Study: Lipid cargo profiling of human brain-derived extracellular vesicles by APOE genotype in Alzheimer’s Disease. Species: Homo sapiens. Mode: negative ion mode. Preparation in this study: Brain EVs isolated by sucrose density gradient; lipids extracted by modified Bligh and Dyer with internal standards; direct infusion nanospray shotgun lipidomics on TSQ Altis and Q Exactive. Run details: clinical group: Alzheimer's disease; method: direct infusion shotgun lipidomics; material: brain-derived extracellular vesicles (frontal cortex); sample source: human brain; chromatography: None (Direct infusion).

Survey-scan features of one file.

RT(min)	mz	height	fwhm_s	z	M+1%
3.59	927.511	4.5e4	3	-	-
3.60	692.416	6.0e4	19	-	-
3.60	725.940	5.9e4	9	-	-
3.60	729.385	5.6e4	7	-	-
3.60	768.959	5.0e4	6	-	-
3.60	841.544	5.0e4	12	-	-
3.60	709.373	4.7e4	3	-	-
3.60	855.525	4.1e4	9	-	-
3.62	845.539	5.3e4	20	-	-
3.62	910.941	5.0e4	16	-	-
3.62	920.946	4.5e4	7	-	-
3.62	912.526	4.3e4	6	-	-
3.62	896.568	4.0e4	6	-	-
3.63	716.416	5.5e4	7	-	-
3.63	888.529	5.2e4	3	-	-
3.63	809.533	5.2e4	4	-	-
3.63	779.545	5.0e4	27	-	-
3.63	905.661	4.9e4	3	-	-
3.64	731.225	4.9e4	12	-	-
3.64	869.540	4.5e4	5	-	-
3.64	981.558	4.4e4	10	-	-
3.65	805.545	5.7e4	6	-	-
3.65	690.364	4.6e4	8	-	-
3.65	890.539	4.5e4	8	-	-
3.65	889.566	4.8e4	5	-	-
3.65	971.946	4.3e4	4	-	-
3.65	654.561	4.1e4	8	-	-
3.66	674.486	6.0e4	34	-	-
3.66	645.121	6.0e4	8	-	-
3.66	559.474	5.9e4	10	-	-
3.66	868.610	5.0e4	5	-	-
3.66	876.673	4.8e4	5	-	-
3.66	701.534	4.3e4	4	-	-
3.66	613.543	4.1e4	4	-	-
3.68	858.552	3.9e4	4	-	-
3.69	860.531	5.9e4	16	-	-
3.69	763.513	5.6e4	4	-	-
3.69	704.380	5.3e4	15	-	-
3.69	596.322	5.2e4	3	-	-
3.69	859.534	4.6e4	3	-	-
3.69	651.373	4.3e4	6	-	-
3.69	733.260	3.6e4	4	-	-
3.70	842.520	6.2e4	5	-	-
3.70	797.536	6.0e4	4	-	-
3.70	563.337	6.0e4	12	-	-
3.70	797.519	5.7e4	10	-	-
3.70	775.938	5.6e4	6	-	-
3.70	699.982	5.4e4	15	-	-
3.70	580.364	5.1e4	9	-	-
3.70	865.580	5.0e4	10	-	-
3.70	781.524	4.9e4	5	-	-
3.70	648.390	4.9e4	12	-	-
3.70	846.643	4.8e4	5	-	-
3.70	772.516	4.5e4	4	-	-
3.71	560.301	4.6e4	5	-	-
3.72	827.566	5.6e4	8	-	-
3.72	711.982	5.1e4	8	-	-
3.73	764.558	5.6e4	11	-	-
3.73	675.943	5.3e4	10	-	-
3.73	563.506	5.0e4	9	-	-
3.73	811.571	4.8e4	10	-	-
3.73	899.533	4.7e4	5	-	-
3.73	731.225	4.7e4	4	-	-
3.73	618.343	4.5e4	4	-	-
3.74	888.672	5.9e4	9	-	-
3.74	780.535	5.3e4	10	-	-
3.74	888.527	4.6e4	3	-	-
3.74	584.519	4.6e4	5	-	-
3.74	900.626	4.5e4	13	-	-
3.75	777.565	6.1e4	6	-	-
3.75	912.527	4.3e4	10	-	-
3.76	692.416	5.5e4	10	-	-
3.76	732.411	4.4e4	9	-	-
3.76	666.365	4.1e4	4	-	-
3.77	718.395	5.9e4	11	-	-
3.77	626.953	5.5e4	10	-	-
3.77	838.395	5.2e4	14	-	-
3.77	632.358	5.0e4	8	-	-
3.77	681.580	4.9e4	12	-	-
3.78	912.490	6.1e4	15	-	-
3.79	852.542	6.1e4	24	-	-
3.79	961.485	5.0e4	8	-	-
3.79	886.512	6.2e4	19	-	-
3.79	950.536	5.6e4	53	-	-
3.79	856.572	5.5e4	12	-	-
3.79	646.374	5.1e4	8	-	-
3.80	920.946	5.6e4	6	-	-
3.80	568.540	5.5e4	7	-	-
3.80	812.584	5.4e4	8	-	-
3.80	937.944	5.2e4	11	-	-
3.80	595.388	5.2e4	8	-	-
3.80	752.562	4.8e4	11	-	-
3.80	868.501	4.8e4	6	-	-
3.80	741.506	4.7e4	3	-	-
3.80	706.396	4.6e4	8	-	-
3.80	889.566	4.6e4	8	-	-
3.80	565.335	4.2e4	3	-	-
3.81	722.516	5.3e4	8	-	-
3.81	832.516	5.2e4	5	-	-
3.81	840.505	4.9e4	5	-	-
3.81	901.528	4.9e4	10	-	-
3.81	890.539	4.8e4	4	-	-
3.81	975.786	4.8e4	5	-	-
3.81	576.956	4.7e4	5	-	-
3.81	874.547	4.5e4	16	-	-
3.82	654.561	5.6e4	6	-	-
3.82	558.315	4.1e4	4	-	-
3.82	896.568	4.0e4	7	-	-
3.82	709.443	3.9e4	3	2	132
3.83	560.592	5.2e4	13	-	-
3.83	701.533	4.6e4	4	-	-
3.83	805.523	4.4e4	6	-	-
3.85	805.545	6.0e4	6	-	-
3.85	751.006	5.3e4	6	-	-
3.85	610.374	4.6e4	8	-	-
3.85	904.558	4.1e4	9	-	-
3.86	658.528	5.3e4	5	-	-
3.86	597.362	5.1e4	6	-	-
3.86	690.364	5.0e4	9	-	-
3.86	912.491	4.8e4	5	-	-
3.86	827.307	4.7e4	15	-	-
3.86	681.580	4.7e4	3	-	-
3.86	868.609	5.0e4	4	-	-
3.86	731.225	4.7e4	6	-	-
3.86	680.380	4.4e4	6	-	-
3.86	739.536	4.4e4	6	-	-
3.87	860.530	4.9e4	6	-	-
3.87	710.624	3.7e4	4	-	-
3.88	775.937	5.1e4	4	-	-
3.90	580.364	5.1e4	6	-	-
3.90	749.496	5.1e4	4	-	-
3.90	834.625	4.0e4	4	-	-
3.91	562.589	5.5e4	7	-	-
3.93	657.581	4.8e4	5	-	-
3.93	626.953	4.8e4	3	-	-
3.93	958.924	4.3e4	4	-	-
3.93	700.487	3.9e4	5	-	-
3.93	589.499	5.9e4	6	-	-
3.93	827.494	5.6e4	9	-	-
3.93	930.502	5.5e4	24	-	-
3.93	914.642	5.2e4	3	-	-
3.93	828.579	4.9e4	8	-	-
3.93	560.331	4.7e4	4	-	-
3.94	559.474	4.1e4	5	-	-
3.96	868.501	4.9e4	7	-	-
3.96	558.316	4.6e4	5	-	-
3.97	818.584	4.6e4	4	-	-
3.98	596.322	4.5e4	4	-	-
